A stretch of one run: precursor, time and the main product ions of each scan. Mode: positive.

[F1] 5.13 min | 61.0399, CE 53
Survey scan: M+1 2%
Very strong, above 50% of base peak: [61.0400]
Weak, below 4%: [56.1124]

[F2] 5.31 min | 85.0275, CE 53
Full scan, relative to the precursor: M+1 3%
Very strong, above 50% of base peak: [53.0108; 66.3424; 73.9269]

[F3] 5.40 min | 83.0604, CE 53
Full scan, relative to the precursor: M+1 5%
Very strong, above 50% of base peak: [83.0604]
Strong, 15-50%: [59.5921]

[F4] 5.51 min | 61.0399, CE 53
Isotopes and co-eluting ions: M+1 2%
Very strong, above 50% of base peak: [61.0400]
Weak, below 4%: [53.8324]

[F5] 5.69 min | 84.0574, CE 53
Very strong, above 50% of base peak: [56.0497]
Strong, 15-50%: [53.0026; 71.8817]

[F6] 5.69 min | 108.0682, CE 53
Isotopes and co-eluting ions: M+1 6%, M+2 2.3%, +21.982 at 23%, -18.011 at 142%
Very strong, above 50% of base peak: [62.9999; 92.0030; 95.9798; 105.9324]

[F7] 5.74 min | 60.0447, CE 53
Very strong, above 50% of base peak: [60.0447]
Medium, 4-15%: [51.9110; 56.0655]

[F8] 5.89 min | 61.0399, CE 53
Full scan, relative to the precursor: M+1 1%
Very strong, above 50% of base peak: [61.0400]
Weak, below 4%: [56.6904]

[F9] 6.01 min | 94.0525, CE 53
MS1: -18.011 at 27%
Very strong, above 50% of base peak: [91.9999; 92.0058]
Strong, 15-50%: [52.0185; 79.9895]

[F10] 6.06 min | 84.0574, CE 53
Very strong, above 50% of base peak: [56.0497]
Strong, 15-50%: [68.9973]

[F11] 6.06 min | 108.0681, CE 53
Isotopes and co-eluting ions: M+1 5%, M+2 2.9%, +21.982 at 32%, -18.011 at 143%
Very strong, above 50% of base peak: [92.0023]
Strong, 15-50%: [57.6974; 66.6774]

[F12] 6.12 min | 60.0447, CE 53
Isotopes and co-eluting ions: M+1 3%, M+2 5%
Very strong, above 50% of base peak: [60.0447]
Medium, 4-15%: [56.0546]

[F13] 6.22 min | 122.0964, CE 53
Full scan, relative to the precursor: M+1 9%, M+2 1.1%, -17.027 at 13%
Very strong, above 50% of base peak: [105.0700]
Medium, 4-15%: [79.0544; 95.0492; 103.0544]
Weak, below 4%: [105.0449; 122.0965]

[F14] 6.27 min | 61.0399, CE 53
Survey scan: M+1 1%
Very strong, above 50% of base peak: [61.0399]
Weak, below 4%: [57.5282]

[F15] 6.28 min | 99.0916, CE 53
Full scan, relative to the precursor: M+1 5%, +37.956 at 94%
Very strong, above 50% of base peak: [99.0918]
Weak, below 4%: [58.9685; 66.0970; 92.0050]

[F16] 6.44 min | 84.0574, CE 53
Very strong, above 50% of base peak: [53.0025; 56.0500]
Strong, 15-50%: [57.9967]

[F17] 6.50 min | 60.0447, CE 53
Very strong, above 50% of base peak: [60.0447]
Weak, below 4%: [54.2998]

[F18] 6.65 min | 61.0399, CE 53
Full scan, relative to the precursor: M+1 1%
Very strong, above 50% of base peak: [61.0400]
Weak, below 4%: [54.9667]

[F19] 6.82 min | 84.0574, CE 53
Very strong, above 50% of base peak: [53.0026; 56.0498; 79.8536]
Strong, 15-50%: [50.7259; 52.7340; 54.4605; 60.8206]

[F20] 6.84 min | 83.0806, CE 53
Very strong, above 50% of base peak: [54.0789; 57.4864; 65.1781; 70.5200]

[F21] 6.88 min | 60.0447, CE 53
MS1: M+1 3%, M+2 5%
Very strong, above 50% of base peak: [60.0447]
Weak, below 4%: [50.9267; 53.2013; 57.1382]

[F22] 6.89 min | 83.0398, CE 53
Very strong, above 50% of base peak: [65.9785; 70.7988; 71.8579]

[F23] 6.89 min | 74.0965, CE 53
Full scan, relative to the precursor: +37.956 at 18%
Very strong, above 50% of base peak: [74.0966]
Strong, 15-50%: [57.0701]

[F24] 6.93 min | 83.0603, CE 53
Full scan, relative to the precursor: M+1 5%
Very strong, above 50% of base peak: [70.5427]

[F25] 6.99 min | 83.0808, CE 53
Very strong, above 50% of base peak: [56.4202; 74.0966; 78.3442; 80.0765]

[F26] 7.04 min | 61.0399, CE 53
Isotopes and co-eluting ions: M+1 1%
Very strong, above 50% of base peak: [61.0400]
Weak, below 4%: [51.1362; 53.2572; 59.1408]

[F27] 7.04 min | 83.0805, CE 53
Very strong, above 50% of base peak: [54.0256; 55.0870; 56.2034; 58.2450; 67.2744; 68.3833; 70.0687; 70.1254; 74.0967]

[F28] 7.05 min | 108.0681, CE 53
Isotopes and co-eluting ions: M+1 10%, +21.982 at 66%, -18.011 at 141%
Very strong, above 50% of base peak: [54.9872; 72.9994; 84.0707]

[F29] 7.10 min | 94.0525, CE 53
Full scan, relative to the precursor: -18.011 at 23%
Very strong, above 50% of base peak: [52.0184; 56.9240; 84.1152; 89.9486]

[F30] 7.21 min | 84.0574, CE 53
Very strong, above 50% of base peak: [53.0026; 56.0499]
Strong, 15-50%: [55.9524; 77.8837]

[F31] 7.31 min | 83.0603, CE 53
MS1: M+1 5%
Very strong, above 50% of base peak: [70.0256]

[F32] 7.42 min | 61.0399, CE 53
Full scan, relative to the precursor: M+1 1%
Very strong, above 50% of base peak: [61.0400]
Medium, 4-15%: [61.0845]

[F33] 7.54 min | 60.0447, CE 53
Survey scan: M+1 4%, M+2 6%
Very strong, above 50% of base peak: [60.0811]
Strong, 15-50%: [60.0447]

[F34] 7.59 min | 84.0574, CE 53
Very strong, above 50% of base peak: [56.0500]
Strong, 15-50%: [53.0025; 55.9648]

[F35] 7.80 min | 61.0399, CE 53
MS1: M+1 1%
Very strong, above 50% of base peak: [61.0400]
Weak, below 4%: [52.2567; 58.8635]

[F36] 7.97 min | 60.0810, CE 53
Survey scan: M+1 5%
Very strong, above 50% of base peak: [60.0811]
Weak, below 4%: [60.0447]

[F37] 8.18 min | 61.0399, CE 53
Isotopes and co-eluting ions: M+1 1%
Very strong, above 50% of base peak: [61.0400]
Weak, below 4%: [53.2275; 54.5184; 55.6188]

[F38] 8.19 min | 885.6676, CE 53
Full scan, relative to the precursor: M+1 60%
Very strong, above 50% of base peak: [104.1071]
Strong, 15-50%: [885.6697]

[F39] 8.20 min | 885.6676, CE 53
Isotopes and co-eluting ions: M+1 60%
Very strong, above 50% of base peak: [104.1071]
Medium, 4-15%: [105.1103]
Weak, below 4%: [92.0035]

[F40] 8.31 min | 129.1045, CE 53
Very strong, above 50% of base peak: [111.0812; 129.1047]
Strong, 15-50%: [92.0029; 98.0779; 101.0694]
Medium, 4-15%: [57.0522; 100.0936; 111.0648]
Weak, below 4%: [55.0367; 65.0988; 83.0592; 84.0445]

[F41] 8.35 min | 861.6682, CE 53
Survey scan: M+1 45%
Very strong, above 50% of base peak: [104.1071]
Strong, 15-50%: [60.0811; 861.6699]

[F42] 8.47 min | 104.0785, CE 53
Very strong, above 50% of base peak: [60.0811]
Strong, 15-50%: [58.0655]
Medium, 4-15%: [59.0733]

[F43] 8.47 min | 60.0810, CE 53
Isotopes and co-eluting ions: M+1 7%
Very strong, above 50% of base peak: [60.0811]
Medium, 4-15%: [60.0447]

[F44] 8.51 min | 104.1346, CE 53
Very strong, above 50% of base peak: [60.0811]
Strong, 15-50%: [58.0655]
Medium, 4-15%: [59.0733]

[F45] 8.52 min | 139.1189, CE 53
Very strong, above 50% of base peak: [92.1104]
Weak, below 4%: [139.1192]

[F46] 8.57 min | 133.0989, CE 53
Very strong, above 50% of base peak: [87.0998]
Strong, 15-50%: [86.0965]
Weak, below 4%: [92.1102]

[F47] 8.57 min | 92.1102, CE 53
Very strong, above 50% of base peak: [92.1102]
Medium, 4-15%: [56.0127; 62.0558]

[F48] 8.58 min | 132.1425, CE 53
Very strong, above 50% of base peak: [86.0965]

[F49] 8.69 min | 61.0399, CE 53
Very strong, above 50% of base peak: [61.0400]
Weak, below 4%: [51.1554; 52.7423]

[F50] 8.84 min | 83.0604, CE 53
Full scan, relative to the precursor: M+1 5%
Very strong, above 50% of base peak: [61.3355; 83.0605]

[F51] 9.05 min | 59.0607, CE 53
Very strong, above 50% of base peak: [58.3104]

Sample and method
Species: Mus musculus
Acquired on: Thermo Q Exactive Orbitrap
Material: duodenum intestinal content
Treatment: vehicle (saline)
Time: 4 h after injection
Sample: chromatography: HILIC; Merck SeQuant ZIC-HILIC (150 x 2.1 mm, 5 µm); sample source: Intestinal content; treatment group: Vehicle
Project: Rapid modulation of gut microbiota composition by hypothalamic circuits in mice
